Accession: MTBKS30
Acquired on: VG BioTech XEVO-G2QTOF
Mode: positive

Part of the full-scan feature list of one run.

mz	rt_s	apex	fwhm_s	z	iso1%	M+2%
318.120	112	1.6e2	4	-	-	-
174.073	112	1.5e2	8	-	-	-
188.128	113	4.6e2	8	-	-	-
212.091	113	4.3e2	4	-	-	-
163.032	113	3.9e2	10	-	-	-
206.100	113	3.7e2	6	-	-	-
242.163	113	2.2e2	6	-	-	-
302.127	113	1.4e2	8	-	-	-
143.033	114	3.9e2	7	-	-	-
258.147	114	3.5e2	8	-	-	-
259.061	114	2.0e2	14	-	-	-
154.049	114	1.9e2	7	-	-	-
158.000	114	1.9e2	13	-	-	-
306.160	114	1.7e2	7	-	-	-
157.049	114	1.6e2	17	-	-	-
230.164	114	1.5e2	12	-	-	-
153.073	114	1.4e2	13	-	-	-
115.035	114	1.1e2	11	-	-	-
144.098	116	2.8e2	4	-	-	-
115.040	116	2.2e2	8	-	-	-
186.078	116	1.5e2	14	-	-	-
179.090	116	1.2e2	5	-	-	-
152.055	117	5.2e2	6	-	-	-
205.071	117	3.8e2	7	-	-	-
186.074	117	2.7e2	7	-	-	-
170.080	117	2.2e2	4	-	-	-
249.121	117	2.0e2	5	-	-	-
517.168	117	1.5e2	6	-	-	-
492.118	117	1.4e2	7	-	-	-
322.147	117	4.6e2	3	-	-	-
232.094	117	2.2e2	8	-	-	-
202.948	117	2.2e2	16	-	-	-
326.146	118	5.3e2	3	-	-	-
184.059	118	2.9e2	3	-	-	-
485.206	118	2.7e2	8	-	-	-
125.066	118	2.2e2	6	-	-	-
138.091	119	4.3e2	4	-	-	-
151.036	119	3.4e2	12	-	-	-
291.085	119	3.1e2	8	-	-	-
123.041	119	3.1e2	5	-	-	-
188.091	119	2.9e2	8	-	-	-
150.053	119	2.5e2	4	-	-	-
220.065	119	2.2e2	5	-	-	-
216.089	119	1.9e2	11	-	-	-
362.221	119	1.8e2	4	-	-	-
367.122	119	1.7e2	9	-	-	-
258.144	120	4.6e2	5	-	-	-
291.080	120	4.2e2	11	-	-	-
120.081	120	1.7e2	9	-	-	-
514.230	120	1.5e2	7	-	-	-
122.027	120	1.2e2	8	-	-	-
302.087	120	6.0e2	8	-	-	-
141.959	120	3.4e2	18	-	-	-
306.150	120	2.4e2	10	-	-	-
295.109	120	1.2e2	5	-	-	-
163.057	121	2.9e2	8	-	-	-
422.120	121	2.5e2	8	-	-	-
144.103	121	2.4e2	9	-	-	-
139.035	121	1.5e2	8	-	-	-
258.171	124	4.1e2	7	-	-	-
163.060	124	3.9e2	6	-	-	-
173.041	124	1.5e2	9	-	-	-
474.112	125	5.7e2	5	-	-	-
209.095	125	4.9e2	4	-	-	-
607.242	125	3.3e2	6	-	-	-
319.048	125	2.9e2	6	-	-	-
249.119	125	2.6e2	8	-	-	-
282.153	125	2.1e2	5	-	-	-
129.138	125	1.6e2	8	-	-	-
99.080	125	1.2e2	8	-	-	-
146.163	126	4.1e2	12	-	-	-
166.086	126	2.9e2	15	-	-	-
180.100	126	2.3e2	8	-	-	-
214.072	126	1.7e2	9	-	-	-
85.064	126	1.5e2	14	-	-	-
604.220	126	1.5e2	6	-	-	-
141.052	127	2.8e2	4	-	-	-
607.231	127	2.7e2	6	-	-	-
365.144	127	2.4e2	7	-	-	-
221.085	127	2.1e2	4	-	-	-
121.029	127	1.9e2	5	-	-	-
506.130	127	2.8e2	6	-	-	-
195.063	127	2.7e2	5	-	-	-
182.985	127	2.3e2	7	-	-	-
271.084	127	1.7e2	11	-	-	-
401.160	127	1.6e2	8	-	-	-
404.155	127	1.4e2	9	-	-	-
227.092	128	3.0e2	4	-	-	-
382.190	128	2.8e2	3	-	-	-
167.068	128	2.6e2	6	-	-	-
311.118	128	2.4e2	9	-	-	-
128.950	128	2.4e2	5	-	-	-
158.004	128	2.2e2	16	-	-	-
361.139	128	2.2e2	9	-	-	-
313.097	128	1.7e2	11	-	-	-
88.112	128	1.3e2	3	-	-	-
169.045	129	6.0e2	6	-	-	-
293.116	129	5.5e2	6	-	-	-
460.216	129	3.5e2	2	-	-	-
313.092	129	3.2e2	7	-	-	-
